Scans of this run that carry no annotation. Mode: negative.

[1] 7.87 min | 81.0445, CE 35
major (15-100%): 65.013, 81.045. minor (0-15%): 61.086, 64.018, 79.062.

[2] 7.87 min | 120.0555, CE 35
major (15-100%): 120.056. minor (0-15%): 61.987, 65.013, 79.029, 95.036, 98.964.

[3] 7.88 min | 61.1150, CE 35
major (15-100%): 60.992.

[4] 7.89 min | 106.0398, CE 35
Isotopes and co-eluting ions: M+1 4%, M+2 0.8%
major (15-100%): 106.040. minor (0-15%): 59.995, 64.018, 65.013, 79.029.

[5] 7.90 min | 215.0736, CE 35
major (15-100%): 66.965, 215.074. minor (0-15%): 64.969, 65.957, 75.993, 92.049, 93.053, 138.039, 139.042, 142.996, 144.000, 144.008, 147.100, 148.961, 149.115, 158.007, 159.011, 172.003.

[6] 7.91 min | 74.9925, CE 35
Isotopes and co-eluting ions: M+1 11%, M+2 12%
major (15-100%): 74.993. minor (0-15%): 59.966.

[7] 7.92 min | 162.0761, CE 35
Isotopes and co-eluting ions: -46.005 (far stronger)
major (15-100%): 61.987, 65.013, 67.029, 80.916, 81.044, 82.037, 82.039, 109.040, 115.919, 118.029, 119.035, 119.048, 120.056, 121.039, 121.051, 135.055, 144.037, 162.078. minor (0-15%): 56.995, 66.008, 78.964, 99.005, 107.024, 123.976.

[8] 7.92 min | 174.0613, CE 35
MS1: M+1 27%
major (15-100%): 116.071, 174.061. minor (0-15%): 65.013, 74.063, 74.993, 86.024, 105.045, 129.003, 131.019, 132.056, 133.039, 133.984, 134.059, 144.014, 147.066, 148.961, 149.986, 155.946, 156.983.

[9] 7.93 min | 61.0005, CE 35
major (15-100%): 60.992.

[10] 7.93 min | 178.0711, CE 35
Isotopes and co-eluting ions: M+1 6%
major (15-100%): 60.992. minor (0-15%): 61.987, 67.048, 80.916, 131.004, 148.123.

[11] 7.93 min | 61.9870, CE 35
major (15-100%): 61.987. minor (0-15%): 61.995.

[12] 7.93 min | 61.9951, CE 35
major (15-100%): 61.987. minor (0-15%): 61.995.

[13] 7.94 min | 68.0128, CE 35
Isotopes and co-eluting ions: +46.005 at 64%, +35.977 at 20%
major (15-100%): 50.002, 68.013. minor (0-15%): 65.997.

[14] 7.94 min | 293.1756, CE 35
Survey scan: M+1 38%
major (15-100%): 220.147, 221.154, 236.105, 293.178. minor (0-15%): 71.013, 192.115, 193.159, 226.821.

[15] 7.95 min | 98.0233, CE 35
major (15-100%): 98.024. minor (0-15%): 63.998, 64.038, 90.913.

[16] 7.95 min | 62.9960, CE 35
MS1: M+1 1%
major (15-100%): 62.996.

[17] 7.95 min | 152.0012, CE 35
major (15-100%): 79.956, 106.980, 152.001. minor (0-15%): 80.964, 88.039, 94.980.

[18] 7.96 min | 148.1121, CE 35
major (15-100%): 65.013, 74.993, 92.049, 105.045, 106.040, 121.040, 146.097, 148.112.

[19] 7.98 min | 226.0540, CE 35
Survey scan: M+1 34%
major (15-100%): 57.033, 141.001, 156.012, 226.054. minor (0-15%): 61.987, 74.993, 86.024, 92.049, 124.991, 128.034, 166.053, 168.015, 181.943, 219.196.

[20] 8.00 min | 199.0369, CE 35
major (15-100%): 74.993, 78.958, 125.000, 132.983, 172.976, 199.037. minor (0-15%): 79.066, 96.068, 114.055, 152.995, 155.071, 171.006, 172.063, 172.071, 180.999.

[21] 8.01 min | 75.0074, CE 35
major (15-100%): 59.966.

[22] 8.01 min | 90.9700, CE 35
major (15-100%): 50.002, 74.990, 90.970. minor (0-15%): 59.013, 59.966, 64.018, 65.013, 75.961.

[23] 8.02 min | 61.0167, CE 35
major (15-100%): 60.992.

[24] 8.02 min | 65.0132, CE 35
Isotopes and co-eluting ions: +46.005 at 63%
major (15-100%): 65.013. minor (0-15%): 62.963.

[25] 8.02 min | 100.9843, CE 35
major (15-100%): 56.995, 58.029, 60.992, 74.993. minor (0-15%): 62.926, 71.996, 79.083, 80.007, 80.956, 96.121.

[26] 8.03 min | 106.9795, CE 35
major (15-100%): 65.013, 106.980. minor (0-15%): 64.005, 66.009, 79.956, 103.919.

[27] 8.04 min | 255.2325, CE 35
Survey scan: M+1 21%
major (15-100%): 255.233.

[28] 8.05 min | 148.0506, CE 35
major (15-100%): 65.013, 74.993, 92.049, 95.909, 106.040, 146.096, 148.051. minor (0-15%): 51.081, 64.096, 90.932.

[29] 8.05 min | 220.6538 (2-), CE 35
major (15-100%): 53.019, 56.405, 57.977, 59.326, 59.574, 67.117, 82.060, 90.873, 93.266, 105.830, 123.672, 164.970, 168.948, 169.364, 180.949, 203.411, 216.820, 288.692, 326.518, 339.997.

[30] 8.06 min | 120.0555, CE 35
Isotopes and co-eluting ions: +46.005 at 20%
major (15-100%): 120.056. minor (0-15%): 61.987, 65.013, 79.029, 103.919.

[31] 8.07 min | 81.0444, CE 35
major (15-100%): 65.013, 81.045. minor (0-15%): 64.018.

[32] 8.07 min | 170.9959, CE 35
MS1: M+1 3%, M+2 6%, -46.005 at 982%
major (15-100%): 96.959, 170.996.

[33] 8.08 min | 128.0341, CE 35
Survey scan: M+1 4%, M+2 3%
major (15-100%): 128.034. minor (0-15%): 82.029, 85.028, 95.091.

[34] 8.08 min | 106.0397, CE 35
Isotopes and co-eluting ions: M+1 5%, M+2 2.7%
major (15-100%): 106.040. minor (0-15%): 59.995, 64.018, 65.013, 79.029.

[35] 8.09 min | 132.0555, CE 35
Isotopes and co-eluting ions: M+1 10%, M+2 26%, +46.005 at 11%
major (15-100%): 65.013, 67.029, 81.045, 91.029, 105.045, 132.056. minor (0-15%): 57.939, 64.018, 74.993, 76.038, 77.013, 93.000, 105.003.

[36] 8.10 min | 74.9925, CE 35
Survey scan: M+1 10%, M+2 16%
major (15-100%): 74.993. minor (0-15%): 59.966.

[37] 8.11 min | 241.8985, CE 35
major (15-100%): 53.936, 61.900, 61.987, 85.028, 99.924, 102.055, 103.968, 128.034, 142.891, 161.832, 181.158, 219.045, 219.057.

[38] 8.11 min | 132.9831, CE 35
major (15-100%): 93.000, 132.983. minor (0-15%): 54.967, 65.013, 67.029, 74.990, 74.993, 82.040, 87.044, 91.029, 92.024, 106.040.

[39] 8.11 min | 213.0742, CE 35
major (15-100%): 64.969, 213.078. minor (0-15%): 63.961, 65.968, 66.965, 92.049, 93.053, 136.043, 137.046, 141.001, 142.004, 146.097, 147.100, 148.112, 149.115, 156.012, 157.015.

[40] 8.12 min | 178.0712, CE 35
major (15-100%): 60.992, 61.987, 78.918, 79.956, 80.916, 120.954, 134.969, 136.051.

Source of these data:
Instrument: Q Exactive
Method: HILIC negative mode DDA
Treatment: 13C7,15N-labelled homarine
Time: 96 hours
Material: marine particulate matter on filter
Latitude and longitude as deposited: 48.15 N, 123.01 W
Dose: 90 nM
Setting: Puget Sound seawater, 8 m depth, summer
Dataset: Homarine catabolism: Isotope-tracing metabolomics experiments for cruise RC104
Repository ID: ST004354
